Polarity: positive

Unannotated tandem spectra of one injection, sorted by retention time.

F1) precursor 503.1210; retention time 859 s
(73.0508, 145) (147.0722, 606) (149.0516, 227) (210.9866, 42) (221.0956, 82) (248.9939, 108) (250.9904, 88) (265.0267, 436) (266.0292, 61) (267.0314, 48) (268.9876, 67) (281.0605, 1000) (282.0610, 246) (283.0509, 103) (283.0672, 43) (326.9778, 504) (327.9702, 52) (328.9784, 41) (341.0379, 47) (392.1080, 53) (400.0179, 55) (462.1662, 56)

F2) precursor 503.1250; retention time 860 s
(73.0523, 183) (147.0713, 300) (149.0518, 322) (189.0419, 46) (193.0166, 51) (221.0903, 71) (248.9897, 71) (249.0027, 61) (250.9815, 78) (265.0320, 274) (266.0247, 182) (268.9933, 82) (281.0595, 1000) (282.0619, 166) (283.0605, 130) (324.9944, 85) (326.9792, 305) (327.9706, 186) (328.9763, 95) (342.0255, 88) (462.1775, 179) (463.1937, 41)

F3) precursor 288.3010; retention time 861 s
(57.0707, 50) (70.0695, 456) (71.0754, 110) (88.0806, 1000) (97.0968, 67) (98.9697, 47) (102.1014, 58) (106.0900, 864) (131.0740, 41) (148.0951, 75) (161.0548, 39) (177.9991, 50) (178.9735, 70) (196.9765, 54) (205.0333, 37) (211.2140, 147) (244.2718, 35) (248.9960, 88) (250.9740, 89) (250.9992, 45) (270.2903, 198) (288.2979, 669)

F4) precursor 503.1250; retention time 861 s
(73.0524, 129) (94.0750, 117) (131.0382, 78) (132.0075, 81) (136.1178, 61) (147.0697, 472) (148.0735, 106) (149.0510, 372) (151.0779, 75) (248.9906, 65) (250.9842, 102) (265.0325, 331) (266.0340, 93) (267.0245, 105) (268.9923, 120) (281.0617, 1000) (282.0573, 83) (283.0473, 102) (292.9761, 70) (326.9792, 212) (328.9868, 62) (462.1741, 123)

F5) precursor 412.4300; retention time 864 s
(212.2456, 262) (213.2491, 34) (226.2267, 23) (227.2081, 102) (230.2560, 1000) (231.2589, 131)

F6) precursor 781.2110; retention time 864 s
(552.5065, 7) (781.2121, 1000)

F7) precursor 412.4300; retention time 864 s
(212.2447, 275) (213.2501, 34) (227.2095, 108) (230.2564, 1000) (231.2598, 131) (394.4159, 24)

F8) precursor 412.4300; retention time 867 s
(212.2450, 284) (213.2474, 50) (226.2232, 29) (227.2107, 99) (230.2565, 1000) (231.2596, 158) (394.4190, 23)

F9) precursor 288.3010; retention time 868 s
(70.0692, 456) (70.0808, 62) (81.0764, 30) (85.1068, 70) (88.0801, 1000) (95.1128, 27) (102.0955, 117) (106.0902, 692) (108.0985, 39) (117.0592, 33) (121.0718, 31) (124.9735, 25) (148.0997, 32) (150.0731, 49) (164.1129, 24) (194.0831, 25) (244.2808, 43) (248.9882, 51) (249.0089, 25) (270.2883, 102) (271.2914, 44) (288.3018, 374)

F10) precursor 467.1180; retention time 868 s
(83.0833, 8) (102.1022, 7) (108.0882, 8) (139.0738, 9) (149.1181, 7) (153.9097, 9) (159.1184, 7) (170.0030, 9) (184.0832, 7) (200.2437, 13) (233.1971, 7) (240.2479, 27) (283.2556, 12) (298.3205, 13) (345.1564, 13) (379.1393, 13) (391.8740, 27) (414.9796, 7) (420.1632, 9) (451.3380, 15) (451.3741, 8) (467.1152, 1000)

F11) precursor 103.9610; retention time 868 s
(65.0437, 1000) (77.0441, 813) (78.0336, 307) (92.0586, 626) (93.0614, 827)

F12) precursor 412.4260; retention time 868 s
(212.2449, 299) (213.2460, 28) (227.2088, 112) (230.2561, 1000) (231.2591, 129) (394.4191, 24)

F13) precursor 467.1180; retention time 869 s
(85.1029, 24) (102.0984, 14) (129.9772, 8) (197.1364, 10) (200.1204, 39) (200.2403, 8) (201.1700, 7) (207.0357, 13) (214.0618, 9) (223.0322, 9) (242.2229, 8) (251.1713, 13) (251.9851, 8) (283.0345, 8) (298.3176, 47) (321.3239, 17) (334.0579, 9) (345.1556, 30) (420.2845, 7) (421.1278, 9) (451.3854, 9) (467.1157, 1000)

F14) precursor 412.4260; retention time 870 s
(116.0564, 29) (212.2447, 326) (213.2536, 34) (227.2076, 140) (230.2565, 1000) (231.2608, 110)

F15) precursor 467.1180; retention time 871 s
(88.0794, 26) (107.0970, 22) (109.1181, 41) (121.0746, 16) (122.1158, 20) (129.0721, 21) (133.1034, 17) (147.0708, 21) (159.0900, 20) (163.1553, 18) (187.0980, 17) (226.0988, 18) (254.9625, 20) (270.2927, 87) (280.2677, 18) (298.3181, 158) (345.1600, 18) (380.2598, 17) (408.1257, 42) (420.1636, 20) (427.1672, 17) (467.1173, 1000)

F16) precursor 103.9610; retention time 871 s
(62.9348, 218) (65.0411, 436) (77.0431, 446) (78.0376, 228) (80.0561, 238) (92.0493, 228) (93.0607, 1000)

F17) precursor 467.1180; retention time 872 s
(81.0762, 51) (88.0812, 61) (107.0482, 67) (115.9571, 82) (128.0673, 69) (143.0797, 72) (167.1556, 51) (172.1175, 59) (200.0452, 61) (215.1512, 62) (222.0300, 56) (235.2490, 51) (251.9488, 77) (298.3155, 75) (299.3278, 110) (305.9943, 108) (336.0083, 87) (345.1575, 80) (433.0207, 62) (442.1170, 52) (452.3730, 54) (467.1161, 1000)

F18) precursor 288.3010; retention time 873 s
(70.0705, 616) (71.0732, 54) (71.0936, 125) (84.0683, 37) (88.0805, 1000) (89.0886, 33) (90.0836, 37) (91.0642, 35) (104.0764, 46) (106.0914, 762) (107.0970, 80) (178.9672, 59) (204.0920, 43) (205.0229, 63) (207.0218, 197) (209.1060, 40) (226.2572, 41) (249.9951, 41) (252.9549, 34) (270.2815, 97) (270.3029, 59) (288.2971, 574)

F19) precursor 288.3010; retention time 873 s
(70.0683, 419) (86.0680, 50) (88.0817, 1000) (102.0954, 134) (106.0917, 942) (107.0949, 61) (151.1255, 86) (178.9686, 107) (223.0321, 100) (226.0397, 44) (226.2562, 128) (229.1288, 43) (244.2674, 46) (245.2746, 50) (247.0067, 99) (248.9932, 89) (250.9796, 105) (252.0343, 49) (270.2794, 59) (271.2867, 66) (271.3044, 50) (288.2973, 632)

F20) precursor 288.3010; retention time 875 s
(70.0693, 352) (71.0876, 47) (72.0700, 27) (72.0918, 45) (81.0679, 28) (88.0801, 1000) (102.0968, 98) (106.0920, 634) (116.9595, 28) (118.0617, 33) (118.0716, 27) (150.0742, 62) (176.9885, 37) (222.9444, 47) (226.0742, 33) (226.2581, 33) (232.9706, 29) (245.2915, 33) (250.9705, 52) (270.2901, 94) (272.1550, 30) (288.2984, 412)

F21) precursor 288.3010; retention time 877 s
(70.0704, 230) (71.0705, 48) (85.1058, 89) (86.0645, 23) (86.1097, 30) (88.0804, 1000) (99.9445, 28) (102.0984, 121) (103.0979, 81) (106.0934, 708) (107.0941, 25) (108.0927, 42) (125.1064, 42) (176.9883, 36) (189.0708, 28) (244.2665, 104) (246.1488, 25) (250.9739, 92) (251.0475, 24) (252.9623, 145) (270.2881, 62) (288.2971, 473)

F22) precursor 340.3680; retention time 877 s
(67.0581, 46) (72.0870, 44) (74.0651, 68) (79.0605, 45) (83.0918, 47) (85.1086, 45) (88.0790, 546) (93.0757, 100) (95.0821, 56) (95.0915, 67) (100.0787, 50) (102.0983, 208) (107.0963, 113) (111.0857, 45) (130.1297, 69) (131.0934, 68) (144.1341, 48) (157.1725, 72) (160.1212, 44) (200.1997, 57) (238.7903, 61) (340.3674, 1000)

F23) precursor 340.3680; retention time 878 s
(69.0730, 62) (71.0891, 60) (80.0648, 64) (81.0739, 113) (83.0559, 55) (85.0671, 42) (88.0790, 458) (91.0643, 78) (93.0757, 39) (95.0900, 89) (97.0681, 92) (97.1057, 85) (100.0813, 52) (103.1036, 85) (116.1030, 52) (116.1111, 50) (120.0919, 40) (200.2070, 52) (229.1988, 65) (242.2603, 58) (296.1480, 38) (340.3647, 1000)

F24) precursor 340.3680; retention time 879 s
(74.0639, 95) (80.0619, 41) (82.0787, 39) (85.1062, 62) (88.0799, 397) (91.0600, 46) (93.0731, 46) (97.0661, 103) (99.0824, 66) (102.0972, 325) (111.1228, 44) (116.1122, 61) (130.1292, 70) (135.1231, 36) (144.1507, 138) (163.1516, 42) (202.1248, 36) (210.2222, 108) (275.2855, 102) (310.1469, 37) (327.1472, 85) (340.3655, 1000)

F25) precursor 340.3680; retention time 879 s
(69.0720, 68) (74.0613, 60) (83.0942, 58) (85.0674, 118) (85.1077, 56) (86.0622, 60) (88.0278, 75) (88.0797, 708) (93.0752, 155) (98.1034, 56) (100.0856, 56) (102.0967, 410) (103.0920, 77) (114.0981, 147) (118.0434, 72) (130.1233, 58) (142.1241, 58) (148.0297, 68) (156.1798, 64) (200.2086, 93) (258.2877, 137) (340.3656, 1000)

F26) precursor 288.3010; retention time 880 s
(70.0698, 468) (70.0881, 125) (71.0711, 28) (85.1048, 90) (86.0624, 31) (88.0227, 35) (88.0794, 1000) (100.1041, 78) (102.0946, 68) (106.0924, 484) (107.9873, 27) (110.0649, 27) (131.0761, 47) (174.0957, 28) (180.9603, 26) (204.1473, 38) (210.9969, 27) (228.1872, 28) (244.2724, 75) (268.9993, 26) (270.2921, 45) (288.2975, 484)

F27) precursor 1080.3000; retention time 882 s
(1078.2993, 38) (1080.2919, 1000)

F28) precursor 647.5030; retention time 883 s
(79.0587, 198) (81.0742, 821) (91.0583, 155) (93.0743, 365) (95.0902, 682) (105.0743, 215) (107.0902, 442) (109.1062, 339) (119.0909, 259) (121.1064, 519) (123.1216, 145) (133.1069, 185) (135.1221, 239) (137.1367, 150) (147.1223, 198) (149.1376, 239) (161.1389, 153) (183.0870, 280) (187.0828, 728) (225.0989, 1000) (227.1157, 333) (251.1152, 290)

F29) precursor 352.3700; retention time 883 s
(84.0831, 11) (86.1008, 278) (87.1020, 13) (112.0799, 12) (140.1125, 11) (142.1307, 22) (156.1422, 17) (270.0771, 6) (352.3679, 1000)

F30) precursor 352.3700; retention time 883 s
(84.0849, 18) (86.1009, 265) (87.1034, 13) (95.0922, 6) (112.0800, 7) (140.1107, 16) (142.1314, 13) (156.1440, 15) (170.1620, 6) (184.1728, 6) (352.3683, 1000)

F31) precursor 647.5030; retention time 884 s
(79.0582, 206) (81.0743, 875) (91.0582, 164) (93.0740, 372) (95.0901, 701) (105.0747, 224) (107.0904, 451) (109.1061, 400) (119.0903, 224) (121.1063, 515) (123.1216, 158) (133.1072, 193) (135.1220, 236) (147.1228, 200) (149.1387, 238) (161.1386, 144) (183.0872, 226) (187.0824, 651) (211.0827, 138) (225.0992, 1000) (227.1145, 304) (251.1144, 291)

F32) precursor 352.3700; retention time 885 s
(84.0856, 14) (86.1008, 296) (87.1041, 21) (112.0826, 6) (140.1116, 9) (142.1277, 18) (156.1459, 15) (170.1625, 13) (352.3685, 1000)

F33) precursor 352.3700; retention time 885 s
(69.0730, 7) (84.0840, 19) (86.1011, 308) (87.1046, 17) (95.0921, 6) (112.0810, 7) (140.1139, 16) (142.1307, 22) (156.1447, 12) (170.1595, 10) (345.6782, 7) (352.3691, 1000)

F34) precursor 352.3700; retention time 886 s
(69.0727, 8) (83.0881, 14) (86.1008, 271) (87.1032, 12) (95.0895, 10) (112.0797, 7) (127.1011, 6) (142.1284, 11) (156.1450, 31) (170.1580, 8) (184.1803, 6) (212.0202, 6) (213.0098, 7) (327.1375, 7) (352.3691, 1000)

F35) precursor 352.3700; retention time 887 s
(84.0841, 13) (86.1010, 249) (87.1061, 21) (95.0888, 7) (97.1106, 7) (109.1084, 8) (140.1111, 16) (142.1269, 15) (156.1442, 28) (170.1621, 10) (212.0193, 7) (213.0147, 13) (252.9601, 8) (267.0056, 6) (270.0605, 6) (271.0749, 6) (352.3686, 1000)

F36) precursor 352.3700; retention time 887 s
(69.0753, 10) (71.0905, 13) (84.0817, 7) (86.1007, 324) (97.0504, 9) (112.0798, 12) (140.1134, 16) (142.1273, 46) (148.1352, 12) (154.1229, 11) (156.1467, 25) (212.0176, 18) (252.9669, 8) (352.3687, 1000)

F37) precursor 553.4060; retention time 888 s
(139.0846, 63) (225.1492, 49) (262.2647, 47) (292.9815, 52) (311.0253, 43) (311.3069, 57) (313.1917, 1000) (314.1935, 204) (315.1862, 85) (324.1870, 41) (330.1670, 43) (343.0849, 63) (412.9849, 46) (434.1563, 47) (462.2946, 55) (469.0423, 43) (470.0221, 49) (471.0327, 49) (511.0744, 71) (514.0385, 47) (539.3815, 52) (551.6455, 131)

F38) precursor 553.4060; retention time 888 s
(82.0676, 39) (91.0609, 44) (124.0832, 178) (143.0896, 40) (183.0273, 90) (232.8169, 50) (263.1045, 43) (268.0673, 44) (269.3230, 39) (284.2982, 39) (293.9980, 44) (313.1891, 1000) (314.1953, 232) (315.1886, 122) (369.1847, 44) (370.9103, 74) (396.0808, 58) (423.9767, 39) (444.7686, 44) (456.2147, 55) (512.0538, 137) (513.0634, 107)

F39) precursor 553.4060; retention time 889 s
(97.1057, 79) (109.1092, 49) (119.0891, 62) (123.1261, 65) (137.1430, 45) (231.1163, 50) (239.1768, 53) (242.1039, 63) (285.2155, 57) (312.1711, 53) (313.1906, 1000) (314.1998, 83) (315.1854, 62) (316.2003, 52) (331.1310, 60) (332.1366, 81) (470.0420, 300) (507.1975, 52) (511.1914, 57) (512.0953, 92) (513.0691, 49) (553.4067, 149)

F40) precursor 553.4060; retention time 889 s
(72.0831, 62) (144.0988, 78) (188.1774, 64) (223.0718, 62) (252.0982, 64) (264.2079, 107) (299.3638, 62) (307.8792, 74) (313.1904, 1000) (314.1939, 202) (317.1917, 83) (324.0209, 192) (329.9036, 86) (368.9134, 124) (424.9333, 86) (443.3187, 64) (470.0451, 226) (506.5848, 83) (511.1107, 114) (512.0458, 145) (512.1095, 116) (513.2337, 78)

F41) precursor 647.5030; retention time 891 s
(79.0586, 224) (81.0744, 826) (91.0581, 194) (93.0751, 392) (95.0902, 686) (105.0749, 284) (107.0906, 402) (109.1068, 326) (119.0900, 255) (121.1072, 506) (123.1198, 161) (133.1059, 172) (135.1221, 263) (137.1391, 148) (147.1233, 167) (149.1382, 265) (161.1356, 225) (183.0875, 239) (187.0821, 650) (225.0989, 1000) (227.1126, 331) (251.1156, 280)

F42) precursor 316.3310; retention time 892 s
(70.0697, 304) (88.0799, 1000) (95.0765, 56) (100.9645, 56) (102.0889, 72) (106.0913, 610) (107.0974, 81) (111.9341, 50) (115.9684, 66) (117.0719, 62) (148.0517, 62) (193.1720, 54) (222.0524, 52) (238.1193, 50) (244.1432, 101) (246.1290, 66) (258.1192, 70) (279.1539, 50) (283.1543, 54) (298.3129, 173) (299.3238, 151) (316.3340, 867)

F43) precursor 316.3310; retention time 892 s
(70.0654, 156) (70.0714, 142) (70.0734, 80) (88.0802, 1000) (102.0989, 175) (106.0481, 58) (106.0918, 589) (107.0966, 81) (125.9712, 85) (127.1128, 74) (148.0327, 66) (153.0749, 87) (161.0161, 54) (173.1116, 78) (188.0815, 54) (213.1059, 62) (213.1359, 85) (261.1452, 62) (272.3050, 111) (277.9265, 66) (298.3182, 107) (316.3351, 589)

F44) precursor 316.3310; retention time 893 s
(70.0675, 325) (71.0911, 171) (88.0805, 720) (91.0576, 244) (102.0952, 121) (103.1050, 76) (106.0931, 672) (107.0921, 118) (115.9694, 71) (131.0853, 83) (134.0676, 63) (165.9942, 116) (167.9736, 73) (181.0998, 71) (233.2018, 149) (236.1063, 73) (237.9586, 128) (239.1159, 123) (261.1037, 181) (262.1325, 68) (279.1617, 76) (316.3308, 1000)

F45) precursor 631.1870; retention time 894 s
(209.0401, 5) (225.0706, 9) (270.0201, 5) (281.0533, 10) (283.0590, 14) (285.0602, 6) (375.0445, 9) (541.3624, 9) (631.1916, 1000)

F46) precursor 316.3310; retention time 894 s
(70.0698, 101) (80.0602, 55) (88.0791, 1000) (89.0804, 103) (91.0588, 57) (106.0917, 848) (107.0898, 51) (107.0978, 60) (108.0768, 76) (124.9801, 57) (128.0682, 133) (135.1202, 53) (144.1595, 57) (152.0864, 49) (160.0809, 51) (173.0391, 55) (213.1217, 62) (224.0844, 60) (237.8527, 55) (279.1442, 64) (298.3173, 117) (316.3295, 347)

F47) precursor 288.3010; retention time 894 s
(70.0695, 591) (81.0611, 40) (85.1055, 114) (88.0801, 1000) (90.0449, 41) (91.0572, 98) (102.0977, 112) (103.1027, 54) (106.0916, 862) (109.1373, 44) (112.1232, 55) (160.1160, 95) (174.1306, 44) (179.9781, 60) (192.9839, 86) (232.1739, 62) (244.2612, 40) (248.9954, 82) (250.9728, 111) (252.9642, 41) (270.2890, 196) (288.3013, 771)

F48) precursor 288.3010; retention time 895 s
(70.0697, 798) (71.0903, 104) (85.1079, 37) (88.0804, 1000) (90.0846, 42) (91.0590, 66) (100.9589, 41) (102.0965, 94) (106.0903, 718) (117.9708, 45) (178.9573, 58) (178.9779, 64) (205.9517, 92) (222.9500, 50) (244.2681, 89) (245.2785, 37) (248.1683, 38) (248.9889, 129) (250.9799, 127) (256.9267, 42) (258.0077, 39) (288.2969, 213)

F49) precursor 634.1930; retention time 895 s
(81.0763, 9) (109.1062, 11) (133.1077, 13) (193.2030, 14) (293.1430, 9) (409.3124, 17) (435.4421, 10) (497.1431, 10) (587.5065, 11) (622.4247, 10) (632.1911, 15) (634.1901, 1000)

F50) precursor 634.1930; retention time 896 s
(100.1001, 13) (131.0895, 12) (135.1208, 14) (268.9886, 10) (508.3692, 11) (516.1266, 10) (588.4536, 10) (634.1882, 1000)

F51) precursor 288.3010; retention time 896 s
(70.0676, 374) (71.0702, 27) (88.0805, 1000) (102.0975, 69) (106.0917, 532) (108.0173, 37) (145.0099, 31) (159.0493, 30) (178.9724, 159) (179.0147, 69) (204.0074, 82) (207.0038, 75) (208.9824, 33) (222.9483, 106) (244.2768, 59) (249.0017, 77) (249.9955, 53) (250.9720, 42) (263.9930, 99) (270.2889, 184) (270.9755, 29) (288.2999, 562)

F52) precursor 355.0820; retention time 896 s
(73.0502, 1000) (88.0265, 382) (105.0789, 98) (116.0555, 260) (178.9731, 63) (207.0047, 170) (211.2001, 60) (222.9377, 96) (223.9402, 76) (224.9293, 101) (250.9757, 888) (251.9734, 183) (252.9591, 456) (253.9581, 100) (254.9579, 64) (267.0092, 640) (268.9984, 215) (269.0192, 68) (269.9803, 78) (270.9821, 79) (298.3133, 93) (312.2783, 69)

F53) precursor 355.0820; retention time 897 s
(73.0509, 801) (74.0555, 51) (75.0522, 53) (88.0251, 353) (88.0852, 62) (95.0895, 54) (116.0588, 344) (121.9184, 53) (130.0964, 72) (207.0474, 88) (223.9494, 81) (240.9637, 102) (250.9776, 937) (251.9762, 336) (252.9619, 654) (254.9352, 51) (257.8772, 51) (267.0103, 1000) (268.0046, 158) (269.0016, 51) (269.9902, 151) (314.9109, 69)

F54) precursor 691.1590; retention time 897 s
(691.1586, 1000) (691.3837, 5)

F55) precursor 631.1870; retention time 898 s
(208.0508, 8) (209.0380, 7) (224.0761, 8) (283.0540, 8) (357.0756, 7) (436.2595, 6) (631.1888, 1000)

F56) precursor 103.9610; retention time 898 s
(58.0718, 214) (65.0442, 652) (66.0415, 196) (66.0503, 402) (67.0601, 250) (77.0411, 447) (92.0550, 777) (93.0480, 312) (93.0615, 1000)

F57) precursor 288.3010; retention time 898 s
(57.0752, 38) (70.0682, 452) (71.0695, 73) (71.0848, 63) (72.0877, 40) (85.1064, 96) (86.0658, 73) (88.0808, 1000) (106.0920, 559) (107.0606, 35) (107.0923, 98) (129.0749, 35) (136.0826, 34) (172.0361, 53) (207.0315, 77) (215.0809, 42) (240.9540, 48) (250.9763, 132) (250.9918, 86) (270.2836, 89) (271.3346, 105) (288.3019, 615)

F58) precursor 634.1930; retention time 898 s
(73.0542, 19) (109.0937, 20) (147.0790, 26) (149.0487, 19) (169.0494, 22) (179.1905, 20) (192.2056, 21) (202.0728, 21) (291.9850, 25) (308.1168, 27) (321.2344, 20) (343.9968, 23) (379.0108, 22) (398.0270, 102) (461.2843, 20) (515.3967, 21) (545.5257, 21) (564.1197, 48) (601.4626, 21) (619.1474, 21) (632.1870, 42) (634.1894, 1000)

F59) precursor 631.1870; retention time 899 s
(81.0775, 18) (95.0831, 11) (123.1248, 10) (184.1082, 22) (209.0345, 9) (226.0717, 11) (263.1216, 7) (265.0211, 12) (268.1477, 29) (270.0060, 14) (282.0655, 11) (283.0585, 8) (359.0593, 13) (389.3957, 17) (393.4591, 9) (477.1162, 9) (539.3420, 8) (541.3610, 15) (564.1732, 8) (568.4198, 14) (587.5101, 28) (631.1914, 1000)

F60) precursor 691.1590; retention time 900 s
(690.7210, 6) (691.1571, 1000) (691.3572, 5)

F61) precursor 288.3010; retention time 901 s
(70.0684, 425) (70.0742, 106) (71.0907, 64) (85.1046, 72) (86.0667, 59) (88.0811, 1000) (89.0774, 78) (102.0958, 212) (106.0904, 441) (116.9911, 48) (124.0909, 186) (133.0213, 47) (188.0143, 60) (203.1470, 88) (209.0035, 55) (209.1670, 127) (248.9936, 81) (250.9792, 180) (258.0614, 94) (265.3321, 55) (270.2751, 64) (270.2918, 301)

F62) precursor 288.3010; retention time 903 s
(70.0683, 307) (82.9855, 49) (88.0795, 1000) (100.9592, 47) (102.0957, 99) (102.1025, 69) (106.0926, 905) (106.1213, 49) (107.0997, 84) (108.0691, 61) (133.1008, 43) (135.9955, 41) (137.0940, 39) (147.1120, 49) (162.0324, 110) (179.0084, 64) (241.0557, 60) (244.2741, 70) (248.9924, 123) (250.9758, 100) (251.0267, 55) (270.2850, 177)

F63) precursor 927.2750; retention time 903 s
(927.2717, 1000)
